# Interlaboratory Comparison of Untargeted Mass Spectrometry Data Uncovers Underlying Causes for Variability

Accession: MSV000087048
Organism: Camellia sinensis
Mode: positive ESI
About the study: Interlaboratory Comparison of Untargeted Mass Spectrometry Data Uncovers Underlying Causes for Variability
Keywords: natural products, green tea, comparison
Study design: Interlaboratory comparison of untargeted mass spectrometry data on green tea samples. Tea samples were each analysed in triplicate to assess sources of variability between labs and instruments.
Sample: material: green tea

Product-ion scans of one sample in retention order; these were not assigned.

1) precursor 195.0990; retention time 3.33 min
- +++ over 20%: 113.964, 135.117, 138.067, 179.106
- ++ 5 to 20%: 72.937, 93.071, 107.085, 110.072, 133.101, 135.044, 139.072, 161.096, 180.111
- + up to 5%: 71.952, 114.968

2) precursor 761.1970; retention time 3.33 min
- +++ over 20%: 139.040, 289.071, 301.070, 303.084, 305.100, 319.081, 439.103, 441.117, 457.111, 593.126, 609.123
- ++ 5 to 20%: 151.040, 285.076, 291.086, 302.073, 307.082, 320.086, 455.098

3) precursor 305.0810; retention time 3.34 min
- +++ over 20%: 139.040, 153.019, 179.035
- ++ 5 to 20%: 177.057, 180.038, 203.035, 287.055
- + up to 5%: 111.006, 161.026, 221.986

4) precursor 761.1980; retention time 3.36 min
- +++ over 20%: 289.071, 291.087, 301.071, 303.086, 439.104, 441.119, 609.124
- ++ 5 to 20%: 139.039, 151.040, 290.073, 302.074, 304.090, 305.101, 319.082, 440.105, 442.121, 459.094, 471.092

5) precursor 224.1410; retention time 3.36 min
- +++ over 20%: 93.070, 121.065, 165.055
- ++ 5 to 20%: 79.054, 97.969, 101.950, 141.961, 166.058, 167.073

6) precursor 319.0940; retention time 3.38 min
- +++ over 20%: 167.034
- ++ 5 to 20%: 123.045, 147.044, 165.055, 168.039, 179.035
- + up to 5%: 165.016

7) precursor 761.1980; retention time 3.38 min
- +++ over 20%: 289.070, 301.071, 302.073, 303.086, 439.103, 441.119, 609.124
- ++ 5 to 20%: 139.040, 151.038, 290.075, 291.086, 304.090, 319.083, 440.107, 442.122, 459.094, 471.092, 610.129

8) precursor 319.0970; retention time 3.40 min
- +++ over 20%: 167.034
- ++ 5 to 20%: 123.044, 147.045, 165.055, 168.038

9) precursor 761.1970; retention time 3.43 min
- +++ over 20%: 139.039, 289.069, 301.071, 303.085, 319.083, 439.101, 609.125
- ++ 5 to 20%: 151.040, 153.018, 163.040, 291.085, 302.075, 440.107, 441.117, 457.114, 471.094, 591.153, 610.124

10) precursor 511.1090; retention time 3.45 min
- +++ over 20%: 153.019, 207.029
- ++ 5 to 20%: 123.044, 154.022, 208.033, 219.027, 341.066, 359.076

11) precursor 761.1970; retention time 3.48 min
- +++ over 20%: 289.071, 291.086, 301.071, 303.087, 307.079, 319.081, 439.102, 441.116, 442.120, 457.113, 471.093
- ++ 5 to 20%: 139.042, 163.038, 290.075, 304.089, 440.108, 458.120, 609.125

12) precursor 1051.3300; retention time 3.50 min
- +++ over 20%: 147.045, 303.050, 309.097
- ++ 5 to 20%: 145.049, 163.061, 279.087, 291.087, 304.052, 310.100, 441.140
- + up to 5%: 148.048, 455.155

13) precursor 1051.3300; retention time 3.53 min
- +++ over 20%: 147.044, 303.049, 309.096, 310.100
- ++ 5 to 20%: 145.049, 163.059, 279.085, 291.089, 304.054, 441.137
- + up to 5%: 129.053, 147.065, 455.145

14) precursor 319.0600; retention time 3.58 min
- +++ over 20%: 165.055, 167.034
- ++ 5 to 20%: 123.044, 147.044, 168.038, 197.043
- + up to 5%: 139.040, 179.036, 301.068

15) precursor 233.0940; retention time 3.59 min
- +++ over 20%: 152.903, 175.919, 193.929, 195.090, 195.933
- ++ 5 to 20%: 133.950, 134.900, 136.932, 138.066, 149.090, 149.946, 150.908, 165.941, 170.920, 177.915, 191.935, 197.072, 231.066

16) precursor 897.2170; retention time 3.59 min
- +++ over 20%: 123.043, 285.076, 301.071, 303.082, 318.054, 423.105, 443.096, 455.100
- ++ 5 to 20%: 139.034, 139.043, 163.035, 271.080, 286.081, 424.109, 538.125, 593.122, 593.156, 795.222

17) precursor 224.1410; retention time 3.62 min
- +++ over 20%: 93.071, 121.065, 165.055
- ++ 5 to 20%: 79.054, 97.969, 101.950, 141.959, 166.058
- + up to 5%: 60.080, 119.048

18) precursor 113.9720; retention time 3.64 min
- +++ over 20%: 58.070, 59.072, 72.932, 72.939, 77.038, 95.085, 98.983
- ++ 5 to 20%: 74.097, 95.051

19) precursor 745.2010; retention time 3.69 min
- +++ over 20%: 123.045, 285.077, 289.070, 301.070, 303.085, 423.107, 593.129
- ++ 5 to 20%: 139.038, 151.038, 163.041, 273.074, 291.085, 302.075, 304.089, 305.103, 443.096, 455.097, 594.132

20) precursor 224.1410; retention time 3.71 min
- +++ over 20%: 93.070, 101.950, 121.065, 165.055
- ++ 5 to 20%: 79.054, 97.969, 119.050, 141.960, 166.060
- + up to 5%: 94.073

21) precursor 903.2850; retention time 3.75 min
- +++ over 20%: 145.050, 147.044, 287.055, 309.097
- ++ 5 to 20%: 85.029, 127.039, 129.057, 163.059, 288.058, 291.087, 310.100, 455.156
- + up to 5%: 148.049, 179.055

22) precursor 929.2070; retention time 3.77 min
- +++ over 20%: 301.071, 471.093
- ++ 5 to 20%: 139.041, 153.018, 175.038, 289.072, 302.075, 319.081, 439.104, 459.093, 472.097, 609.124, 759.157
- + up to 5%: 163.040

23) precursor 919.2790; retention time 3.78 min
- +++ over 20%: 145.051, 147.043, 291.089, 303.049, 309.097
- ++ 5 to 20%: 85.029, 127.040, 129.060, 148.050, 163.060, 163.072, 293.098, 304.056, 310.104, 419.137, 455.151, 782.113, 797.959

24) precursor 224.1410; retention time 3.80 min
- +++ over 20%: 93.070, 101.950, 121.065, 165.055
- ++ 5 to 20%: 58.066, 79.055, 97.969, 119.050, 137.963, 141.959, 166.058
- + up to 5%: 122.071, 138.972

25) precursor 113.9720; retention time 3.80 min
- +++ over 20%: 58.066, 58.070, 59.076, 72.937, 73.942, 77.036
- ++ 5 to 20%: 75.030, 86.073, 89.036, 90.005, 91.055, 113.974

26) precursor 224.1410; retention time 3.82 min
- +++ over 20%: 93.070, 121.066, 165.055
- ++ 5 to 20%: 60.080, 79.055, 97.969, 101.950, 119.049, 141.958, 166.057
- + up to 5%: 58.065, 113.965, 137.967

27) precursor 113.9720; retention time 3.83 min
- +++ over 20%: 58.065, 63.022, 72.935, 77.039, 89.040
- ++ 5 to 20%: 59.077, 69.006, 91.054, 93.001, 99.043, 103.953, 113.973

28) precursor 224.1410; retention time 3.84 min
- +++ over 20%: 93.070, 121.066, 165.055
- ++ 5 to 20%: 79.055, 97.970, 101.949, 141.959, 166.058, 182.961
- + up to 5%: 94.071

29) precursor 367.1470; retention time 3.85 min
- +++ over 20%: 163.040, 188.072
- ++ 5 to 20%: 164.043, 205.096

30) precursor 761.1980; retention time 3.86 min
- +++ over 20%: 301.071, 303.086, 319.081
- ++ 5 to 20%: 123.045, 139.040, 151.038, 163.040, 285.076, 289.069, 291.087, 302.074, 304.091, 320.087, 439.103, 459.091, 471.093, 591.149, 609.120

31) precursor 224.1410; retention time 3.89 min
- +++ over 20%: 93.070, 121.065, 165.055
- ++ 5 to 20%: 79.054, 97.969, 101.951, 141.959, 166.058
- + up to 5%: 94.073, 119.050

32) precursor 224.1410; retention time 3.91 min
- +++ over 20%: 93.071, 121.064, 165.055
- ++ 5 to 20%: 79.055, 97.968, 101.949, 141.960, 142.974, 166.058
- + up to 5%: 119.049

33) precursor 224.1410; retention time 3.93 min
- +++ over 20%: 93.071, 121.066, 165.055
- ++ 5 to 20%: 58.065, 79.054, 97.970, 101.950, 141.960, 166.059
- + up to 5%: 182.960

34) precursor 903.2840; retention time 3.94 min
- +++ over 20%: 147.045, 287.055, 288.045, 309.096
- ++ 5 to 20%: 85.029, 127.038, 145.048, 148.053, 163.060, 273.108, 291.088, 293.139, 310.101, 417.142, 443.181, 601.162, 624.459, 697.140

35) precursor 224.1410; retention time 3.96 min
- +++ over 20%: 93.070, 121.066, 165.056
- ++ 5 to 20%: 79.054, 97.970, 101.950, 141.960, 166.059
- + up to 5%: 119.051, 137.961

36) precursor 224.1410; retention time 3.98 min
- +++ over 20%: 93.070, 121.066, 165.055
- ++ 5 to 20%: 79.055, 97.969, 101.949, 137.967, 141.958, 166.057
- + up to 5%: 58.065, 119.049, 138.973

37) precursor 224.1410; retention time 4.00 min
- +++ over 20%: 93.070, 121.066, 165.056
- ++ 5 to 20%: 97.970, 101.951, 119.050, 166.060
- + up to 5%: 58.064, 79.056, 94.073, 141.957, 142.976, 154.051, 182.963

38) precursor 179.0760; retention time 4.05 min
- +++ over 20%: 97.970, 98.962, 136.023, 141.960, 164.042
- ++ 5 to 20%: 56.965, 97.992, 100.935, 100.958, 113.965, 122.102, 137.964, 138.995, 139.989, 152.083
- + up to 5%: 93.974, 95.974, 165.013

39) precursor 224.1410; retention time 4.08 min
- +++ over 20%: 93.070, 121.065, 165.055
- ++ 5 to 20%: 79.055, 97.969, 101.951, 119.049, 141.959, 166.061

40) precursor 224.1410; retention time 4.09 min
- +++ over 20%: 93.070, 101.950, 121.066, 165.055
- ++ 5 to 20%: 79.055, 97.969, 141.959, 166.057
- + up to 5%: 137.963

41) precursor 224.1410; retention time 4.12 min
- +++ over 20%: 93.070, 101.951, 121.065, 165.055
- ++ 5 to 20%: 79.055, 97.968, 119.050, 141.959, 166.061, 182.962
- + up to 5%: 60.081, 142.975

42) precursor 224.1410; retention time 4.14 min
- +++ over 20%: 93.070, 101.951, 121.065, 165.055
- ++ 5 to 20%: 79.054, 97.969, 119.051, 141.960, 166.060

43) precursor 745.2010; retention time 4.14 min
- +++ over 20%: 123.044, 285.076, 303.086
- ++ 5 to 20%: 139.038, 153.020, 286.078, 289.071, 291.083, 301.071, 304.092, 423.106, 441.127, 443.100, 453.116, 455.095, 593.126
- + up to 5%: 147.044, 305.096

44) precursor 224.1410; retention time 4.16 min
- +++ over 20%: 93.070, 121.065, 165.056
- ++ 5 to 20%: 79.056, 97.970, 101.951, 119.048, 138.973, 141.961, 166.059
- + up to 5%: 137.966

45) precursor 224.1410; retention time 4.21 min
- +++ over 20%: 93.070, 121.065, 165.056
- ++ 5 to 20%: 79.054, 97.970, 101.951, 137.965, 141.960, 166.057
- + up to 5%: 122.068

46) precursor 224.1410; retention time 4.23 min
- +++ over 20%: 93.071, 101.951, 121.065, 165.055
- ++ 5 to 20%: 58.064, 79.054, 94.074, 97.970, 119.051, 141.957, 166.059, 167.060
- + up to 5%: 137.964, 142.976, 195.058

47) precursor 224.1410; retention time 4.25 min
- +++ over 20%: 93.070, 101.950, 121.065, 165.055, 167.060, 195.055
- ++ 5 to 20%: 79.055, 97.970, 141.958, 166.058, 168.064, 185.071, 196.057, 213.068

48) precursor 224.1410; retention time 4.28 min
- +++ over 20%: 93.070, 101.951, 121.065, 165.056
- ++ 5 to 20%: 79.055, 97.970, 119.049, 141.961, 166.059, 167.061, 195.057
- + up to 5%: 60.081

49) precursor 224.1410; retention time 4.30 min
- +++ over 20%: 93.070, 101.951, 121.065, 165.055
- ++ 5 to 20%: 79.055, 97.969, 141.959, 166.060
- + up to 5%: 122.070, 137.965, 141.937, 142.979

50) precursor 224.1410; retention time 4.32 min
- +++ over 20%: 93.070, 101.950, 121.065, 165.055
- ++ 5 to 20%: 58.064, 97.969, 119.052, 141.960, 166.057
- + up to 5%: 79.055

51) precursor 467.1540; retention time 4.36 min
- +++ over 20%: 131.050, 163.039, 319.081
- ++ 5 to 20%: 132.054, 164.043, 287.091, 320.085
- + up to 5%: 317.110

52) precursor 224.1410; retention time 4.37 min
- +++ over 20%: 93.071, 101.950, 121.065, 165.055
- ++ 5 to 20%: 79.054, 97.969, 141.958, 166.057

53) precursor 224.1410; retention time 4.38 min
- +++ over 20%: 93.070, 121.065, 165.056
- ++ 5 to 20%: 79.054, 97.970, 101.950, 141.961, 166.059
- + up to 5%: 119.050

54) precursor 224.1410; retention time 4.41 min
- +++ over 20%: 93.070, 101.951, 121.066, 165.055
- ++ 5 to 20%: 79.056, 97.969, 141.955, 166.058
- + up to 5%: 60.082, 142.978

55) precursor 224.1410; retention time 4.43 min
- +++ over 20%: 93.070, 101.950, 121.065, 165.055
- ++ 5 to 20%: 79.056, 97.969, 141.959, 166.058, 182.965
- + up to 5%: 91.054, 137.964, 142.978, 179.125

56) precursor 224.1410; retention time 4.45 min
- +++ over 20%: 93.070, 101.951, 121.066, 165.055
- ++ 5 to 20%: 79.055, 97.970, 166.059
- + up to 5%: 58.065, 141.961

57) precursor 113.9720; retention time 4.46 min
- +++ over 20%: 58.066, 59.074, 72.046, 72.938, 74.939, 89.929, 91.055, 91.997, 92.995, 96.084

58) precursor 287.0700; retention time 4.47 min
- +++ over 20%: 139.040, 249.045
- ++ 5 to 20%: 88.893, 119.057, 123.046, 129.924, 137.019, 145.845, 147.044, 155.094, 163.038, 165.062, 165.912, 179.075, 212.045, 247.030, 249.055, 249.871

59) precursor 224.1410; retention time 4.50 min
- +++ over 20%: 93.070, 101.951, 121.065, 165.055
- ++ 5 to 20%: 79.054, 97.970, 119.051, 166.056
- + up to 5%: 141.959, 142.979, 154.051

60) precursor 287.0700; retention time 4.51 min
- +++ over 20%: 139.040, 163.037, 207.139
- ++ 5 to 20%: 111.042, 123.047, 126.839, 147.044, 151.039, 161.096, 165.055, 167.040, 179.072, 185.061, 207.059, 228.229, 228.949, 231.294, 241.157

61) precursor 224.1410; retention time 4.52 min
- +++ over 20%: 93.070, 121.066, 165.055
- ++ 5 to 20%: 79.055, 97.969, 101.950, 119.050, 166.058
- + up to 5%: 141.959

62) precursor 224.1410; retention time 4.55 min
- +++ over 20%: 93.071, 121.066, 165.055
- ++ 5 to 20%: 79.053, 97.971, 101.951, 141.958, 163.005, 166.058
- + up to 5%: 119.047

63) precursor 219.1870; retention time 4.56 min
- +++ over 20%: 203.144
- ++ 5 to 20%: 119.051, 136.931, 161.134, 178.124, 204.147

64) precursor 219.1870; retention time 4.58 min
- +++ over 20%: 136.933, 178.124, 203.143, 204.145
- ++ 5 to 20%: 119.049, 121.102, 147.117, 161.129, 163.039
- + up to 5%: 118.920

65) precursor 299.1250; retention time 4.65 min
- +++ over 20%: 119.050, 131.050, 136.934, 144.979, 147.045, 151.039, 174.020, 177.046, 179.971, 189.055, 198.143, 211.044, 216.961, 217.056, 247.068, 251.094, 258.056, 264.975

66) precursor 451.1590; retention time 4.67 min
- +++ over 20%: 131.050, 147.044, 287.093, 303.088
- ++ 5 to 20%: 132.053, 148.047, 304.091, 413.268

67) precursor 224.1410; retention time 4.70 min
- +++ over 20%: 93.070, 101.951, 121.066, 165.055
- ++ 5 to 20%: 79.054, 97.970, 119.051, 138.971, 141.958, 166.059

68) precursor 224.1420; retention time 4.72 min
- +++ over 20%: 93.071, 101.950, 121.066, 165.055
- ++ 5 to 20%: 60.081, 79.054, 97.969, 119.052, 166.059, 186.109
- + up to 5%: 58.066, 141.960, 159.094

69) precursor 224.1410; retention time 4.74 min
- +++ over 20%: 93.071, 101.950, 121.064, 165.055
- ++ 5 to 20%: 79.054, 97.970, 166.061

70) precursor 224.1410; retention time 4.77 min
- +++ over 20%: 93.071, 121.065, 165.056
- ++ 5 to 20%: 58.066, 79.055, 97.970, 101.950, 166.058
- + up to 5%: 91.056, 119.049

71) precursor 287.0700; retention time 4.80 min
- +++ over 20%: 139.040, 247.030, 249.048
- ++ 5 to 20%: 119.045, 123.082, 131.090, 135.117, 141.983, 162.929, 165.053, 167.046, 177.068, 178.085, 181.076, 185.049, 207.009, 258.115, 268.135

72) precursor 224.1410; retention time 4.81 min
- +++ over 20%: 93.070, 101.951, 121.066, 165.055
- ++ 5 to 20%: 79.054, 97.968, 141.960, 166.058
- + up to 5%: 119.049, 142.976

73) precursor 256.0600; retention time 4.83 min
- +++ over 20%: 136.931, 194.010
- ++ 5 to 20%: 195.012, 196.005

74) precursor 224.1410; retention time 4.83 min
- +++ over 20%: 93.070, 101.951, 121.066, 165.055
- ++ 5 to 20%: 79.055, 119.049, 166.058
- + up to 5%: 58.066, 97.968
